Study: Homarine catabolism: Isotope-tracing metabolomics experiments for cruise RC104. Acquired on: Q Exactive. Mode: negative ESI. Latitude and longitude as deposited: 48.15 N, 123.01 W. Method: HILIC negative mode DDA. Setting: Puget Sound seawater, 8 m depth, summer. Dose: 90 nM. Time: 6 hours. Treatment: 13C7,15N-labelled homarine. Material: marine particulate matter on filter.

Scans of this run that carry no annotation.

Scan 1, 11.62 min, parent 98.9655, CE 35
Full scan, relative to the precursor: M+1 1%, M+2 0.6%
55.501 | 94
64.660 | 100
70.150 | 80
70.248 | 80
70.278 | 83
70.301 | 99
73.369 | 88
80.233 | 86
80.783 | 83
92.265 | 76

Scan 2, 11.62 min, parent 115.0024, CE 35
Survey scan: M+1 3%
71.013 | 100
71.049 | 5
74.993 | 11
115.002 | 6

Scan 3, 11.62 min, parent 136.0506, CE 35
61.987 | 47
63.961 | 60
65.013 | 65
65.997 | 41
72.076 | 47
77.964 | 100
86.937 | 48
96.032 | 48
109.040 | 45
136.051 | 78

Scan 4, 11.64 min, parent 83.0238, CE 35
62.970 | 1
65.013 | 1
66.958 | 3
75.930 | 1
81.033 | 1
81.115 | 1
83.024 | 100

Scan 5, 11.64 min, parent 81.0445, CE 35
64.018 | 5
65.013 | 16
81.045 | 100

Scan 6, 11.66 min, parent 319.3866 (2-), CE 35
245.433 | 61
258.423 | 52
266.942 | 100
267.428 | 53
279.916 | 43
280.916 | 41
289.434 | 39
292.921 | 52
293.407 | 41
293.919 | 51

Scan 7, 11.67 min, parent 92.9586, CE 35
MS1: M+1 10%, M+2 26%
59.049 | 7
63.959 | 6
65.013 | 19
65.039 | 13
73.010 | 49
74.990 | 17
79.913 | 7
90.970 | 16
92.959 | 100

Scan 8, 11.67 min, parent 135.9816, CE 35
60.995 | 7
61.987 | 7
63.961 | 8
68.989 | 7
75.993 | 6
96.032 | 8
109.039 | 8
118.039 | 7
133.984 | 9
135.982 | 100

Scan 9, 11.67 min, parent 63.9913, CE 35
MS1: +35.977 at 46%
63.961 | 2
63.991 | 100
63.999 | 14

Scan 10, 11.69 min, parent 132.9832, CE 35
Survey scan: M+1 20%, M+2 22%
65.013 | 1
74.993 | 9
91.029 | 1
93.000 | 2
132.983 | 100

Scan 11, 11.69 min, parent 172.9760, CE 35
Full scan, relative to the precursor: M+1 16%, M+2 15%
74.993 | 50
90.970 | 8
129.055 | 13
132.983 | 100
154.946 | 44
172.976 | 90

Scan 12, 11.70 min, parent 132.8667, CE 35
65.013 | 2
74.993 | 23
91.029 | 2
93.000 | 7
106.040 | 2
132.867 | 100

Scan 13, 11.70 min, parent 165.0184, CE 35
79.956 | 4
82.040 | 5
90.970 | 6
121.028 | 100
149.009 | 9
165.019 | 14

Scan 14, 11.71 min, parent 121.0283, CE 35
65.997 | 20
67.939 | 11
76.038 | 12
79.035 | 9
79.037 | 9
93.033 | 27
94.992 | 31
106.016 | 9
118.067 | 11
121.028 | 100

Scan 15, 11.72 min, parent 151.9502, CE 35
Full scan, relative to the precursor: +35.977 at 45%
53.018 | 5
74.898 | 5
77.904 | 5
78.918 | 8
79.076 | 6
110.035 | 7
122.036 | 16
126.867 | 6
135.899 | 5
151.950 | 100

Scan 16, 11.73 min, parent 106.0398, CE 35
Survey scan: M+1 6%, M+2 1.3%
59.995 | 2
64.018 | 11
65.013 | 16
103.919 | 1
106.040 | 100

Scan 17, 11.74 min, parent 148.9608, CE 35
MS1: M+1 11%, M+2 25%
74.993 | 56
148.961 | 100

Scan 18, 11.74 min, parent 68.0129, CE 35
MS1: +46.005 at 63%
50.002 | 36
65.997 | 3
68.013 | 100

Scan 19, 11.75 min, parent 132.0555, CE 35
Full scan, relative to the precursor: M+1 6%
50.910 | 5
64.018 | 7
65.013 | 14
67.029 | 80
74.993 | 42
81.045 | 23
91.029 | 100
93.000 | 5
105.045 | 35
132.056 | 91

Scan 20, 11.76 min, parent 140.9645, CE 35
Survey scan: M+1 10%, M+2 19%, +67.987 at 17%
63.961 | 5
74.993 | 100

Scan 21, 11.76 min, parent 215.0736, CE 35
65.957 | 10
66.965 | 21
93.053 | 4
142.996 | 3
144.000 | 5
144.008 | 6
147.100 | 9
148.961 | 11
149.115 | 14
215.074 | 100

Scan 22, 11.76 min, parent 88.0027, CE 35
57.611 | 17
88.003 | 100

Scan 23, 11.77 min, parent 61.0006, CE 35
60.992 | 100

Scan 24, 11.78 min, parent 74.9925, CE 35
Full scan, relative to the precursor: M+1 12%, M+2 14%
74.993 | 100

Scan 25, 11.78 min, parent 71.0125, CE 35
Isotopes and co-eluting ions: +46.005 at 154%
58.889 | 5
66.082 | 5
66.564 | 6
71.013 | 100

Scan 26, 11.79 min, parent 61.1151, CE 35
60.992 | 100

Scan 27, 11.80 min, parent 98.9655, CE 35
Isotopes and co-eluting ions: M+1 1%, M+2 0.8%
76.019 | 100
79.092 | 68
84.053 | 79

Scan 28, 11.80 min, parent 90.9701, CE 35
50.002 | 5
51.036 | 1
59.966 | 2
74.990 | 12
75.961 | 1
83.909 | 1
90.970 | 100

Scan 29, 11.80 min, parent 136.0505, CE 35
65.013 | 36
67.029 | 38
98.075 | 28
106.040 | 44
118.040 | 31
133.984 | 35
136.051 | 100

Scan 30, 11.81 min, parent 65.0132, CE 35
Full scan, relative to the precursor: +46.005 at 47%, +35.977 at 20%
59.043 | 1
65.013 | 100

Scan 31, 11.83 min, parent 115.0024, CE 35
71.013 | 100
71.049 | 6
74.993 | 16
115.002 | 9

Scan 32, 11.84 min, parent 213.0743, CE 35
63.961 | 11
64.969 | 21
92.049 | 3
93.053 | 3
136.043 | 3
141.001 | 4
142.004 | 5
147.100 | 8
149.116 | 13
213.078 | 100

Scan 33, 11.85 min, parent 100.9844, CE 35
56.995 | 19
58.029 | 15
60.992 | 10
74.993 | 100

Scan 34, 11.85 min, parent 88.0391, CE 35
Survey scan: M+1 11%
52.650 | 9
57.247 | 10
60.768 | 9
61.206 | 8
64.189 | 8
65.351 | 9
69.329 | 8
71.410 | 9
85.722 | 8
88.039 | 100

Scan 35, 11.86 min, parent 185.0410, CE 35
74.993 | 5
168.015 | 100

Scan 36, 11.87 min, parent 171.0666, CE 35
65.013 | 37
89.013 | 17
96.959 | 10
105.044 | 24
127.075 | 22
129.045 | 10
129.998 | 19
130.040 | 19
144.056 | 40
171.067 | 100

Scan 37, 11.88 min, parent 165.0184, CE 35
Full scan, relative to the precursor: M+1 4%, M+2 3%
82.040 | 7
90.970 | 7
121.028 | 100
149.009 | 7
165.019 | 11

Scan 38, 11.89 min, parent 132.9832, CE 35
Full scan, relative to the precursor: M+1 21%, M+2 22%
65.013 | 1
74.993 | 9
93.000 | 2
106.040 | 1
132.983 | 100

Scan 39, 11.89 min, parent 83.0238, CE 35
58.964 | 1
66.958 | 2
68.001 | 1
68.064 | 1
78.870 | 1
83.024 | 100

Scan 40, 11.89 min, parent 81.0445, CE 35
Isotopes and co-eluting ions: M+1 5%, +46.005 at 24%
64.018 | 5
65.013 | 19
81.045 | 100

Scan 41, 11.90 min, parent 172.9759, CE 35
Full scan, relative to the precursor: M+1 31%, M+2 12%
74.993 | 52
90.970 | 7
129.054 | 13
132.056 | 6
132.983 | 100
133.984 | 4
154.946 | 32
154.958 | 4
172.976 | 92

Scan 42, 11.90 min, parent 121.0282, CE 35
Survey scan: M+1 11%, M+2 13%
65.013 | 11
65.997 | 16
66.927 | 8
93.033 | 36
94.992 | 22
121.028 | 100

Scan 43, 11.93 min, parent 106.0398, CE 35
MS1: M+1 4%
64.018 | 11
65.013 | 15
79.029 | 1
106.040 | 100

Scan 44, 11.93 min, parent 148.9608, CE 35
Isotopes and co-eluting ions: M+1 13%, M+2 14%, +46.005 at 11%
74.993 | 57
148.961 | 100

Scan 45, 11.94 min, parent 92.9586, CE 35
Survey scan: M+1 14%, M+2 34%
50.056 | 8
50.057 | 10
65.013 | 83
65.038 | 16
65.997 | 15
73.010 | 66
74.990 | 23
79.097 | 8
90.970 | 16
92.959 | 100

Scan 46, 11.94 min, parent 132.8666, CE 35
65.013 | 3
74.993 | 25
91.029 | 2
93.000 | 7
106.040 | 3
132.867 | 100

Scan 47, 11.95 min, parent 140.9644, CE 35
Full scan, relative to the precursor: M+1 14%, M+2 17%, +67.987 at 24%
63.961 | 4
74.993 | 100

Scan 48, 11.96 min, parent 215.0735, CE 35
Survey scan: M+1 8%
65.957 | 11
66.965 | 22
93.053 | 4
132.983 | 4
144.000 | 5
144.008 | 5
147.100 | 8
148.961 | 12
149.116 | 13
215.074 | 100

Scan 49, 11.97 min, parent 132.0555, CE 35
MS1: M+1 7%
63.045 | 4
64.018 | 4
65.013 | 12
67.029 | 73
74.993 | 36
77.013 | 5
81.044 | 22
91.029 | 100
105.044 | 30
132.056 | 90

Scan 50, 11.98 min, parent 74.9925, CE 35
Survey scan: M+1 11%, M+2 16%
74.993 | 100

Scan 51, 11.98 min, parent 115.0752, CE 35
71.013 | 100
71.049 | 10
73.039 | 7
74.993 | 26
115.075 | 59

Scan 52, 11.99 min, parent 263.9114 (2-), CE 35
202.947 | 30
215.937 | 65
224.942 | 88
225.443 | 55
228.927 | 39
237.932 | 100
238.432 | 48
250.922 | 94
251.422 | 39
259.927 | 42

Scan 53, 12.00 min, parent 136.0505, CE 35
61.987 | 25
63.961 | 28
65.013 | 22
67.029 | 19
77.964 | 22
94.040 | 31
96.032 | 33
115.027 | 19
133.984 | 26
136.051 | 100

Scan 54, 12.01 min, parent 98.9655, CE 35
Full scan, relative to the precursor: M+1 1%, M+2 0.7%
71.974 | 100
80.103 | 86

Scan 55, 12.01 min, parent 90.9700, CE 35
50.002 | 5
58.926 | 1
59.966 | 1
66.956 | 1
73.874 | 1
74.990 | 10
90.970 | 100

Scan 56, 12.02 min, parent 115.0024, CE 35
71.013 | 100
71.049 | 10
73.040 | 7
74.993 | 18
115.002 | 6

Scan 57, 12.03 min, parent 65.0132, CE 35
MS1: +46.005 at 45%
58.904 | 1
65.013 | 100

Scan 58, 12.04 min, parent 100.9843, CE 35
56.995 | 23
58.029 | 18
71.089 | 7
74.993 | 100
89.972 | 9
93.100 | 9

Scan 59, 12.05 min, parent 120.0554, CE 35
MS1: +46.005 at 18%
56.949 | 2
61.054 | 2
61.987 | 8
65.013 | 4
65.997 | 2
69.076 | 2
69.078 | 2
79.029 | 5
105.032 | 2
120.056 | 100

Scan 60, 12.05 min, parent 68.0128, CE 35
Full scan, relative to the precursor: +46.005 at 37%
50.002 | 39
65.997 | 3
68.013 | 100
